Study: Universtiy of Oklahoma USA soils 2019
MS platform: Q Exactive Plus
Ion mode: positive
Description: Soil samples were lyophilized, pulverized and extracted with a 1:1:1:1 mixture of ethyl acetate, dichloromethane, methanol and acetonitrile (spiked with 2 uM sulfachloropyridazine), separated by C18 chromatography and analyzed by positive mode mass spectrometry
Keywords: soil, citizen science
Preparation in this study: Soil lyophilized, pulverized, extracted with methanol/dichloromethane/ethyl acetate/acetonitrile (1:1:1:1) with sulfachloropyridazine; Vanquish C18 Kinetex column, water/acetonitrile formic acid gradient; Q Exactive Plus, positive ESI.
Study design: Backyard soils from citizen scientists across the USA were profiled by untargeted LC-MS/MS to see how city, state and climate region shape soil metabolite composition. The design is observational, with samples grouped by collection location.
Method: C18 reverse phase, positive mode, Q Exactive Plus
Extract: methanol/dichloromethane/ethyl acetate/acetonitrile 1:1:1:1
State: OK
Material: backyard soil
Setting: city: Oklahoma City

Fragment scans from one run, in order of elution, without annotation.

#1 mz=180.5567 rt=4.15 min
54.0346, 0.20 / 56.9655, 1.00 / 82.0656, 0.03 / 84.9601, 0.02 / 85.0183, 0.03 / 94.0234, 0.02 / 97.9916, 0.33 / 98.0241, 0.03 / 103.0067, 0.07 / 111.9684, 0.04 / 116.0019, 0.15 / 121.0172, 0.03 / 125.9863, 0.02 / 139.0174, 0.04 / 159.9914, 0.07 / 170.0121, 0.06 / 174.9850, 0.03 / 178.0022, 0.03

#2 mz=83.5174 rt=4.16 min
52.5198, 0.18 / 56.0502, 1.00 / 56.3000, 0.15 / 75.4994, 0.16

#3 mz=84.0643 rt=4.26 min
56.0501, 1.00 / 67.0547, 0.03 / 78.8805, 0.02

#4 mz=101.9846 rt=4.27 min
56.9655, 1.00 / 70.0131, 0.14 / 79.0183, 0.53 / 88.0235, 0.26

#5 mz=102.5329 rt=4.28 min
56.9655, 1.00 / 57.9759, 0.01 / 70.0131, 0.11 / 71.8935, 0.02 / 74.9762, 0.01 / 79.0183, 0.42 / 88.0234, 0.23

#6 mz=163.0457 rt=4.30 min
56.9654, 0.02 / 80.9455, 0.12 / 84.9601, 0.06 / 91.0544, 0.01 / 98.9558, 0.03 / 105.0337, 0.04 / 116.9662, 0.20 / 117.0701, 0.04 / 122.0194, 0.08 / 138.0339, 0.08 / 139.9820, 0.38 / 140.0296, 1.00 / 145.0645, 0.04 / 163.0456, 0.51

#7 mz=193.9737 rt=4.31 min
56.9654, 0.02 / 58.0658, 0.26 / 59.0736, 0.02 / 107.0493, 0.20 / 135.0439, 1.00 / 170.9570, 0.01 / 170.9724, 0.01 / 176.0702, 0.01

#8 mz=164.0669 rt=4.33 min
56.9654, 0.02 / 58.0658, 0.02 / 82.0142, 0.25 / 100.0246, 1.00 / 116.9664, 0.02 / 117.9660, 0.03 / 118.0351, 0.29 / 118.0654, 0.02 / 120.1019, 0.03 / 122.0199, 0.02 / 123.0405, 0.19 / 136.0757, 0.02 / 140.0295, 0.09 / 140.9819, 0.09 / 141.0246, 0.40 / 141.0508, 0.03 / 164.0698, 0.07

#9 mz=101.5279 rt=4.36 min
56.9654, 1.00 / 59.0610, 0.01 / 61.0078, 0.02 / 70.0131, 0.17 / 79.0183, 0.53 / 88.0235, 0.17 / 97.9916, 0.01

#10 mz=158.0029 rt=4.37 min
56.9655, 0.06 / 60.9872, 0.01 / 74.0241, 0.01 / 78.9975, 0.23 / 86.0969, 0.01 / 95.0493, 0.02 / 97.0079, 0.60 / 106.9921, 0.55 / 112.0757, 0.03 / 112.1122, 0.04 / 120.0238, 0.06 / 125.0025, 1.00 / 130.0078, 0.09 / 130.0859, 0.03 / 148.0181, 0.12 / 158.0028, 0.04

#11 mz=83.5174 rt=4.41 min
54.4650, 0.20 / 54.7302, 0.26 / 56.0501, 1.00 / 58.2701, 0.21 / 60.2459, 0.23 / 60.3857, 0.20 / 71.6362, 0.39

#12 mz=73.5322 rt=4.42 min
51.1721, 0.06 / 56.0501, 1.00 / 57.0343, 0.31 / 57.0706, 0.06 / 60.3465, 0.07 / 60.8720, 0.06 / 63.0014, 0.06 / 70.7880, 0.06 / 71.5907, 0.12

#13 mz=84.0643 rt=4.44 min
56.0502, 1.00 / 60.0562, 0.03 / 60.9581, 0.02 / 67.0546, 0.03

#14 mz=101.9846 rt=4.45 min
56.9655, 1.00 / 70.0131, 0.16 / 79.0183, 0.46 / 88.0235, 0.28

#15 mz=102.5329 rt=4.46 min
56.9655, 1.00 / 70.0131, 0.09 / 79.0183, 0.45 / 88.0235, 0.22

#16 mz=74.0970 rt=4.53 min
51.9062, 0.01 / 56.0502, 0.27 / 57.0342, 0.11 / 57.0705, 0.02 / 74.0969, 1.00

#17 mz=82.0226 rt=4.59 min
52.2992, 0.02 / 52.7946, 0.03 / 53.7620, 0.02 / 56.5210, 0.02 / 56.9655, 1.00 / 57.2477, 0.02 / 58.5052, 0.05 / 67.5104, 0.19 / 76.5157, 0.10 / 79.0184, 0.12

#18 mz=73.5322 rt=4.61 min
52.9821, 0.07 / 56.0502, 1.00 / 57.0342, 0.20 / 57.0579, 0.08 / 59.0789, 0.08 / 62.3436, 0.07

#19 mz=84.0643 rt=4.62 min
56.0502, 1.00 / 67.0551, 0.03

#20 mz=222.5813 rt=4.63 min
54.0345, 0.10 / 56.9654, 0.27 / 84.9965, 0.04 / 103.0069, 0.17 / 121.0173, 0.06 / 158.9696, 0.07 / 163.0177, 0.06 / 170.0122, 0.06 / 171.9914, 0.04 / 174.9849, 0.05 / 176.9804, 1.00 / 181.9857, 0.08 / 182.0113, 0.04 / 184.0280, 0.10 / 188.0228, 0.17 / 194.9911, 0.14 / 199.9963, 0.77 / 202.0385, 0.19

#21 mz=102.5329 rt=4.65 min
56.9655, 1.00 / 70.0132, 0.12 / 79.0183, 0.40 / 88.0236, 0.19

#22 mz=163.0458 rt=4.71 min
56.9655, 0.13 / 80.9456, 0.09 / 84.9601, 0.04 / 98.9561, 0.02 / 105.0338, 0.06 / 107.0854, 0.01 / 116.9664, 0.15 / 122.0189, 0.09 / 138.0341, 0.07 / 139.9821, 0.26 / 140.0297, 1.00 / 163.0457, 0.54

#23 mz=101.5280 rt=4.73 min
56.9655, 1.00 / 59.0610, 0.02 / 61.0078, 0.01 / 70.0131, 0.17 / 79.0183, 0.52 / 88.0235, 0.17 / 97.9916, 0.01

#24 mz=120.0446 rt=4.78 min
74.0605, 0.09 / 102.0916, 1.00 / 120.0444, 0.12

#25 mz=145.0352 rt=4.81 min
60.9871, 0.04 / 62.9297, 0.02 / 78.9975, 0.07 / 84.9599, 0.02 / 97.0079, 0.11 / 99.0034, 0.01 / 104.0090, 0.03 / 121.9663, 0.04 / 122.0193, 1.00 / 140.0298, 0.02 / 145.0351, 0.11

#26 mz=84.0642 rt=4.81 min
56.0501, 1.00 / 67.0548, 0.06

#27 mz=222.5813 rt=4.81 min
54.0345, 0.08 / 56.9654, 0.19 / 84.9963, 0.03 / 97.9914, 0.03 / 103.0069, 0.10 / 121.0172, 0.05 / 158.9697, 0.07 / 163.0178, 0.04 / 170.0121, 0.04 / 171.9920, 0.03 / 174.9850, 0.03 / 176.9804, 1.00 / 181.9857, 0.08 / 184.0279, 0.07 / 188.0229, 0.11 / 194.9911, 0.14 / 199.9964, 0.76 / 202.0385, 0.13

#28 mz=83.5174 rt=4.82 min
52.3795, 0.24 / 56.0502, 1.00 / 72.8757, 0.27

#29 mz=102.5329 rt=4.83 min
56.9655, 1.00 / 70.0132, 0.09 / 79.0184, 0.37 / 88.0235, 0.18

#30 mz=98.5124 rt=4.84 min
56.9655, 1.00 / 70.0656, 0.02 / 70.9557, 0.02

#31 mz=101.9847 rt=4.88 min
56.9655, 1.00 / 70.0131, 0.13 / 79.0183, 0.50 / 88.0235, 0.24

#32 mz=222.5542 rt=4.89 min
54.0345, 0.02 / 56.9655, 0.14 / 82.9954, 0.02 / 97.9916, 0.04 / 103.0070, 0.04 / 116.0020, 0.02 / 121.0175, 0.02 / 140.9595, 0.02 / 158.9695, 0.05 / 171.9915, 0.02 / 174.9846, 0.06 / 176.9804, 1.00 / 181.9856, 0.08 / 184.0276, 0.02 / 188.0229, 0.04 / 194.9912, 0.14 / 199.9964, 0.72 / 202.0383, 0.04

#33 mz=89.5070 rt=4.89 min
61.0290, 0.30 / 70.0657, 0.04 / 72.0449, 0.18 / 72.0813, 1.00

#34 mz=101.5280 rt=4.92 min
56.9655, 1.00 / 59.0610, 0.02 / 61.0078, 0.02 / 70.0131, 0.17 / 79.0183, 0.51 / 88.0235, 0.15 / 97.9916, 0.01

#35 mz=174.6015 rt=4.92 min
56.9654, 0.17 / 58.9611, 0.18 / 84.9601, 1.00 / 92.9500, 0.44 / 99.0034, 0.16 / 99.9874, 0.17 / 102.9707, 0.13 / 113.9638, 0.27 / 117.9975, 0.10 / 122.0193, 0.23 / 123.0229, 0.12 / 130.9971, 0.11 / 141.9583, 0.15 / 143.9966, 0.11 / 148.0880, 0.10 / 150.0138, 0.10 / 151.0174, 0.19 / 163.0937, 0.09

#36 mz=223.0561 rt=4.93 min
56.9655, 0.22 / 82.9954, 0.04 / 85.0111, 0.03 / 97.9916, 0.07 / 113.0040, 0.03 / 114.0118, 0.03 / 116.0019, 0.02 / 122.0092, 0.04 / 123.0171, 0.02 / 158.9696, 0.07 / 159.9740, 0.02 / 171.9917, 0.04 / 174.9848, 0.04 / 176.9804, 1.00 / 181.9856, 0.08 / 185.9894, 0.02 / 194.9911, 0.13 / 199.9963, 0.74

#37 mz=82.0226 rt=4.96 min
50.9258, 0.03 / 56.9655, 1.00 / 79.0184, 0.07

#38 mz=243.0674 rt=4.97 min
56.9655, 1.00 / 82.9954, 0.27 / 85.0110, 0.18 / 86.0063, 0.09 / 97.9916, 0.44 / 110.0060, 0.11 / 113.0040, 0.17 / 114.0118, 0.16 / 114.0373, 0.11 / 116.0019, 0.18 / 116.0094, 0.12 / 122.0092, 0.24 / 123.0171, 0.11 / 171.9914, 0.21 / 185.9895, 0.10 / 197.0304, 0.15 / 211.0459, 0.15 / 212.0735, 0.15

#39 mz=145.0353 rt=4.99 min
60.9872, 0.05 / 62.9297, 0.01 / 78.9976, 0.07 / 80.9931, 0.01 / 84.9604, 0.02 / 97.0079, 0.11 / 99.0037, 0.01 / 104.0089, 0.03 / 120.0242, 0.02 / 121.9662, 0.05 / 122.0193, 1.00 / 140.0297, 0.02 / 145.0351, 0.13

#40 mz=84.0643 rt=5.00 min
53.9019, 0.03 / 56.0502, 1.00 / 67.0548, 0.03

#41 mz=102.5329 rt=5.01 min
56.9655, 1.00 / 70.0133, 0.11 / 79.0183, 0.40 / 88.0234, 0.16 / 97.0285, 0.01

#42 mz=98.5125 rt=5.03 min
56.9655, 1.00 / 70.0657, 0.03

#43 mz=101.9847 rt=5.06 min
56.9655, 1.00 / 70.0132, 0.11 / 79.0183, 0.54 / 88.0235, 0.24

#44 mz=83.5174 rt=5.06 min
52.4561, 0.24 / 56.0500, 1.00 / 56.2154, 0.33 / 72.3821, 0.32

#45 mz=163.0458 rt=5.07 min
56.9654, 0.02 / 57.0706, 0.01 / 71.0753, 0.02 / 80.9455, 0.07 / 84.9604, 0.05 / 97.0077, 0.01 / 105.0338, 0.06 / 116.9663, 0.11 / 122.0188, 0.05 / 129.0623, 0.03 / 138.0341, 0.08 / 139.9820, 0.21 / 140.0297, 1.00 / 145.0651, 0.02 / 163.0457, 0.49

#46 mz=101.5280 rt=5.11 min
56.9654, 1.00 / 59.0610, 0.02 / 61.0077, 0.01 / 70.0131, 0.16 / 79.0183, 0.49 / 88.0235, 0.15 / 97.9916, 0.01

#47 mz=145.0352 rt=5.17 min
60.9871, 0.05 / 62.9296, 0.02 / 78.9975, 0.07 / 84.9601, 0.02 / 97.0079, 0.11 / 99.0035, 0.01 / 104.0086, 0.04 / 120.0236, 0.02 / 121.9661, 0.06 / 122.0192, 1.00 / 140.0295, 0.02 / 145.0350, 0.15

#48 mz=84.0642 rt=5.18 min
56.0502, 1.00 / 57.0707, 0.04 / 60.9274, 0.03

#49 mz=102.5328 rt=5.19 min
56.9654, 1.00 / 70.0131, 0.11 / 79.0183, 0.48 / 88.0235, 0.22 / 96.9676, 0.01 / 97.0289, 0.01

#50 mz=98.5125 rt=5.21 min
56.9654, 1.00 / 70.0658, 0.01

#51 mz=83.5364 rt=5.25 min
52.9616, 0.22 / 56.0501, 1.00 / 81.0580, 0.21

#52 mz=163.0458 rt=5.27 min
56.9655, 0.04 / 57.0705, 0.01 / 80.9455, 0.07 / 84.9602, 0.06 / 98.9559, 0.02 / 105.0339, 0.08 / 107.0856, 0.01 / 116.9663, 0.11 / 117.0697, 0.02 / 122.0192, 0.08 / 138.0338, 0.07 / 139.9821, 0.21 / 140.0297, 1.00 / 163.0457, 0.59

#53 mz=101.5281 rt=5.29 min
56.9655, 1.00 / 59.0610, 0.02 / 61.0076, 0.01 / 70.0131, 0.17 / 79.0183, 0.52 / 88.0235, 0.16 / 97.9916, 0.01

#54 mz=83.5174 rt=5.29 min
56.0502, 1.00 / 58.7964, 0.21 / 67.6664, 0.19 / 69.5658, 0.20 / 69.7943, 0.20 / 71.1902, 0.74

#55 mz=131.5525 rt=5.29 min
60.9870, 0.03 / 69.0704, 0.03 / 78.9975, 0.05 / 80.9931, 0.04 / 86.0968, 0.49 / 97.0078, 0.12 / 99.0035, 0.52 / 104.0086, 0.04 / 122.0192, 1.00

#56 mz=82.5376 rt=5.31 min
55.0549, 1.00 / 56.9655, 0.28 / 67.1768, 0.19 / 72.4626, 0.25 / 76.6523, 0.18

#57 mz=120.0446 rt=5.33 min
74.0607, 0.07 / 102.0917, 1.00 / 120.0444, 0.14

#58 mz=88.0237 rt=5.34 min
51.0625, 0.05 / 60.0451, 0.09 / 70.0657, 1.00 / 71.0133, 0.34

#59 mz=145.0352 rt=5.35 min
60.9871, 0.05 / 62.9297, 0.03 / 78.9975, 0.07 / 84.9600, 0.02 / 97.0079, 0.12 / 99.0034, 0.01 / 104.0086, 0.04 / 120.0237, 0.02 / 121.9661, 0.07 / 122.0193, 1.00 / 140.0292, 0.02 / 145.0351, 0.17

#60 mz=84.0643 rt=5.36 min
50.0472, 0.03 / 56.0501, 1.00 / 57.0704, 0.05
